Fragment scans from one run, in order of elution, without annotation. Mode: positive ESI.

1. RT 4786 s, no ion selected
```text
602.00 (rel. int. 50)
646.40 (rel. int. 100)
684.80 (rel. int. 50)
```

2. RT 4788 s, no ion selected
```text
440.50 (rel. int. 100)
828.20 (rel. int. 50)
```

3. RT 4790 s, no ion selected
```text
555.10 (rel. int. 100)
```

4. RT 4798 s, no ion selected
```text
438.30 (rel. int. 100)
```

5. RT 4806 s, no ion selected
```text
432.70 (rel. int. 100)
513.80 (rel. int. 100)
```

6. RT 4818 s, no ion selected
```text
536.90 (rel. int. 100)
```

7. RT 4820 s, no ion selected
```text
463.30 (rel. int. 100)
```

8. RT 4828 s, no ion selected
```text
560.80 (rel. int. 100)
893.50 (rel. int. 100)
```

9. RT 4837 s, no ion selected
```text
542.40 (rel. int. 100)
```

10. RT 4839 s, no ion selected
```text
519.10 (rel. int. 50)
544.30 (rel. int. 100)
1163.50 (rel. int. 50)
```

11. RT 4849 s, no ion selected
```text
438.10 (rel. int. 100)
```

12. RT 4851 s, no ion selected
```text
474.80 (rel. int. 100)
```

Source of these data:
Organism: Mus musculus
Mass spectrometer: ABI Sciex 4000 QTrap
Method: reversed phase, PE detection
Material: cultured mouse embryonic fibroblasts
Run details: chromatography: Reversed phase; Aquity BEH C18 (150 × 1.0 mm, 1.7 μm)
Project: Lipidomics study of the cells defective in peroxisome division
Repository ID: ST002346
